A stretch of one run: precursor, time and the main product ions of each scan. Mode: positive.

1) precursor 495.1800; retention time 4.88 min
<10%	231.076	261.087	371.147	387.180
10-50%	191.081	197.107	225.102	269.128	397.166	459.167	460.173	477.175
>50%	415.176	495.186

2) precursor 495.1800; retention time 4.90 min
<10%	200.094	270.099	287.103	330.122	371.148	416.179
10-50%	191.081	197.107	225.102	269.128	397.166	459.166	460.174	477.176
>50%	415.177	495.187

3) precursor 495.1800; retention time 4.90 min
<10%	241.097	269.128	270.100	287.103	330.124	397.165	415.176	460.174
10-50%	191.081	200.094	213.102	225.102
>50%	197.107

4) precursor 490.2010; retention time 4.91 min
<10%	185.107	260.101	454.188
10-50%	228.076	472.195
>50%	213.102

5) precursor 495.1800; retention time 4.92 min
<10%	200.094	287.103	371.150	416.180	441.157
10-50%	191.081	197.107	225.102	269.128	397.164	459.164	460.173	477.177
>50%	415.176	495.187

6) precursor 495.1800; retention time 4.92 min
<10%	156.081	197.070	198.110	227.117	241.097	330.124	397.166	415.176	460.174
10-50%	191.081	200.094	213.103	225.103	269.128	270.099	287.102
>50%	197.107

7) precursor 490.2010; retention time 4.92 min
<10%	228.076	260.103	454.184	473.202
10-50%	213.103	490.206
>50%	472.198

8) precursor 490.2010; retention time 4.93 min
<10%	185.108	260.102	454.186
10-50%	228.076	472.196
>50%	213.103

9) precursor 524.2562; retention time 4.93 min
<10%	189.093
10-50%	107.049	128.070
>50%	234.112

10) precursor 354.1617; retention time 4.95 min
<10%	164.929
10-50%	149.061	162.071	164.056	165.054	241.057
>50%	163.035

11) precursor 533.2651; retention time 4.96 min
<10%	120.081	150.053	187.083	268.142	288.140	387.208
10-50%	140.067	142.063	188.068	340.202
>50%	287.137	386.204

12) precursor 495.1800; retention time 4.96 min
<10%	192.066	197.070	200.094	213.099	241.098	269.128	330.123	371.146	415.143	416.179	465.130	478.172
10-50%	191.082	197.107	225.103	397.162	459.162	460.173	477.177
>50%	415.176	495.187

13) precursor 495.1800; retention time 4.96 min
<10%	147.053	248.074	261.087	269.132	286.099	330.117	358.117	369.168	397.163
10-50%	191.082	200.094	213.102	225.102	270.100	287.103	415.178	460.173
>50%	197.108

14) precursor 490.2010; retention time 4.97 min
<10%	242.091
10-50%	213.103	454.188	490.206
>50%	472.197

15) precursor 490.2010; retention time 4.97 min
<10%	185.107	242.090	260.104
10-50%	228.076	454.188	472.197
>50%	213.102

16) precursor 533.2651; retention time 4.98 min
<10%	120.082	142.062	150.052	241.128	288.135	295.147	434.202	533.269
10-50%	140.068	188.068	239.136	340.198
>50%	287.137	386.205

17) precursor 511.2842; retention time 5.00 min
<10%	72.081	120.081	171.149	199.144	219.149	247.144	301.191
10-50%	265.155	313.155	346.213
>50%	511.292

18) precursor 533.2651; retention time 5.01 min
<10%	142.062	150.052	198.051	385.218	533.271
10-50%	140.068	188.068	239.135	340.199
>50%	287.136	386.204

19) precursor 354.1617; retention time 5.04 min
<10%	311.182
>50%	310.177

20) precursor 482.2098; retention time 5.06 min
<10%	199.112	201.127	211.149	241.122	264.087
10-50%	136.076	159.115	182.081	227.106	237.128	239.142	245.116	255.137	265.121	301.144	418.200	420.217	436.212	482.214
>50%	283.133	446.195	464.205

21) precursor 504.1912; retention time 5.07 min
<10%	158.055	279.137	302.099	341.130	398.117
10-50%	204.064	253.155	283.129	297.146	323.124	504.197
>50%	460.207

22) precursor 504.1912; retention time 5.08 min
<10%	173.129	186.842	190.073
10-50%	91.055	139.117	143.049	158.056	169.047	204.059	223.096	224.125	245.169	254.147	257.159	280.095	300.089	316.128	341.122
>50%	105.070	136.075	170.110	240.077

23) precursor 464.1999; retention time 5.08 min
10-50%	74.061	99.079	137.058	157.097	185.094	193.082	199.109	210.105	212.120	213.093	219.119	255.136	257.148	265.123	283.134	394.114	436.212	446.195
>50%	227.105	237.126	364.102	464.203

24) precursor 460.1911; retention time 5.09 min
10-50%	185.107	230.092	442.188
>50%	213.103

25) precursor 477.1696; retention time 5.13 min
<10%	185.108	241.060	431.170	441.155
10-50%	229.060	243.113	369.170	397.166	459.165
>50%	213.103	271.108

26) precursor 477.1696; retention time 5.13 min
<10%	58.065	144.080	167.061	168.081	171.054	173.071	185.072	199.050	213.065	241.061	271.108
10-50%	182.096	197.108	199.123	213.102	225.102	369.172
>50%	183.092	185.108	243.113

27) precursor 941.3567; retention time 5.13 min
>50%	482.180	941.370

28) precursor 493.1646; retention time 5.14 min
<10%	269.094	270.100	287.103	415.136
10-50%	416.147	475.159
>50%	197.108	225.102	371.150	493.172

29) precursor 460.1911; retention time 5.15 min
10-50%	185.108	230.092	442.187
>50%	213.103

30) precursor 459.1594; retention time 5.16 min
<10%	229.059	271.108	397.166	441.156
10-50%	213.102
>50%	442.187	459.166

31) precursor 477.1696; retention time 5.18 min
<10%	58.065	156.081	167.060	171.055	173.071	185.070	199.049	213.067	241.062	244.115
10-50%	182.096	197.107	199.123	213.102	225.102	271.107	369.170
>50%	183.092	185.107	243.113

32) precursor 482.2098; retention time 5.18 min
<10%	183.115	400.190
10-50%	136.076	159.117	182.080	199.111	211.146	227.106	237.127	239.143	245.117	255.137	257.153	265.122	301.143	418.201	420.217	436.210	482.217
>50%	283.132	446.196	464.207

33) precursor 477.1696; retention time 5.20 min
<10%	185.106	215.081	431.169	441.155
10-50%	229.061	241.061	243.113	369.170	397.165	459.165
>50%	213.102	271.107

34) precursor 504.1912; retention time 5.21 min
<10%	123.005	186.035	204.059	208.033	213.103	230.042	260.088	279.136	296.162	302.098	323.120	398.123	442.203	476.200
10-50%	253.155	297.144
>50%	460.208	504.197

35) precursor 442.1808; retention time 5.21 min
<10%	144.079	173.106
10-50%	168.080	213.102	230.090
>50%	185.107

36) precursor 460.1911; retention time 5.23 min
10-50%	185.107	230.093	442.187
>50%	213.103

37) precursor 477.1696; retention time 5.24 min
<10%	229.059	271.107	441.153
10-50%	213.103	397.163
>50%	459.166

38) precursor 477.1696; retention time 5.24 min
<10%	214.107	413.159	431.171
10-50%	185.107	229.061	241.060	243.112	369.170	397.166	441.154
>50%	213.103	271.108	459.166

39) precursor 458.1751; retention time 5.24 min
10-50%	228.076	458.180
>50%	213.102	440.171

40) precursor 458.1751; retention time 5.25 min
10-50%	185.108	228.076
>50%	213.102

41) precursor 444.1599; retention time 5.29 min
10-50%	228.076	426.156
>50%	199.086

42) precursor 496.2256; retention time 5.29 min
<10%	183.116	211.148	222.076	239.141	278.101	396.179	434.231	450.228
10-50%	150.091	159.117	199.112	237.126	255.138	265.122	301.142	432.217
>50%	196.096	227.106	245.116	283.133	460.211	478.222

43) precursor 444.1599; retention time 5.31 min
<10%	171.092
10-50%	228.077	426.155
>50%	199.087

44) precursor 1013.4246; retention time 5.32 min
<10%	172.073	519.217
10-50%	253.156	297.146	341.135	474.225
>50%	518.215

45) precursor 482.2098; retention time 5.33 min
10-50%	136.076	159.117	182.083	199.114	203.103	211.147	227.106	237.126	239.145	245.115	255.138	257.151	265.123	301.142	400.190	418.201	420.216	436.209	482.214
>50%	283.133	446.196	464.206

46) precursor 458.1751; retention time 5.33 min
<10%	185.108	458.180
10-50%	228.077
>50%	213.103	440.171

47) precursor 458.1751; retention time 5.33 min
10-50%	185.108	228.076	440.170
>50%	213.102

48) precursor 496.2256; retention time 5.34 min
<10%	201.127	211.148	222.075	239.142	278.102	450.227
10-50%	150.091	159.117	199.112	237.127	245.117	255.137	265.122	301.143	432.216	434.231
>50%	196.096	227.106	283.133	460.211	478.222	496.233

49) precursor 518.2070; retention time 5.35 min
<10%	172.074	218.078	235.143	323.124
10-50%	253.156	341.135	474.224	518.214
>50%	297.145

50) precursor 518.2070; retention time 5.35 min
<10%	55.018	119.050	147.065	156.090	189.125	193.054	198.099	227.036	257.147	279.135	314.121	327.098
10-50%	91.053	119.084	160.087	172.071	181.100	186.224	199.111	218.078	297.145
>50%	150.090

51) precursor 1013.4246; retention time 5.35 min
<10%	519.216
10-50%	253.156	341.135	474.224
>50%	297.146	518.214

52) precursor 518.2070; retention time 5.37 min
<10%	135.041	222.115	290.083
10-50%	67.052	86.032	91.053	145.064	147.078	171.089	172.071	186.224	191.079	202.128	215.070	218.076	237.130	240.086	251.164	253.151	297.144	386.045
>50%	150.090

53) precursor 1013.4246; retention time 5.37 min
<10%	172.073	218.078	519.220
10-50%	253.156	341.135	474.225
>50%	297.145	518.214

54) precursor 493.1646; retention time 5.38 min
<10%	213.103	227.110	233.088	241.101	269.093	372.151	395.151	414.164	459.164	475.161
10-50%	189.065	287.102	416.147	457.148	458.159
>50%	197.108	225.103	371.150	413.160	493.172

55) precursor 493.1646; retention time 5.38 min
<10%	56.049	156.081	198.110	241.098	303.096	413.157	458.157
10-50%	189.065	213.102	225.102	270.100	287.103
>50%	197.107

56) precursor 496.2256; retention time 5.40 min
<10%	211.148	222.075	239.142	257.152	278.102	450.226
10-50%	150.091	159.116	199.112	237.127	245.117	255.137	265.123	301.143	432.214	434.231	496.232
>50%	196.096	227.106	283.132	460.211	478.222

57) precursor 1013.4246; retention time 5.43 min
<10%	235.144	323.123
10-50%	253.156	297.145	341.135	474.222
>50%	518.213

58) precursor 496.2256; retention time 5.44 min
<10%	201.127	222.075	239.141	257.154	278.102	450.227
10-50%	150.091	159.116	199.112	227.106	237.127	245.117	255.138	265.121	283.133	301.143	432.216	434.231	496.232
>50%	196.096	460.212	478.222

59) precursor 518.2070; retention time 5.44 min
<10%	119.050	132.078	159.118	183.115	191.062	201.055	223.086	238.126	240.114	248.084	255.140	279.130	289.085	298.140	330.149	340.159
10-50%	151.096	172.074	195.101	199.113
>50%	150.091	297.146

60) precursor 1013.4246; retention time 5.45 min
<10%	323.121	519.218
10-50%	253.156	297.145	341.135	474.223
>50%	518.213

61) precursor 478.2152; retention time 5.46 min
<10%	228.114	245.077
10-50%	150.090	173.097	173.133	196.097	199.111	201.127	237.130	239.140	255.139	257.154	265.123	278.103	283.130	299.126	301.144	414.207	432.215	478.221
>50%	227.106	460.212

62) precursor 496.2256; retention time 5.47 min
<10%	199.112	201.126	203.107	239.143	257.153	450.226
10-50%	150.091	159.116	227.106	237.126	245.117	255.137	265.122	278.101	301.143	432.215	434.231	496.232
>50%	196.096	283.133	460.212	478.222

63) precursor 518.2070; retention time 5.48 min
<10%	172.073	323.124
10-50%	253.156	341.135	474.223	518.212
>50%	297.146

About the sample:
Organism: Penicillium atrosanguineum
Instrument: 6545 Q-TOF LC/MS
Preparation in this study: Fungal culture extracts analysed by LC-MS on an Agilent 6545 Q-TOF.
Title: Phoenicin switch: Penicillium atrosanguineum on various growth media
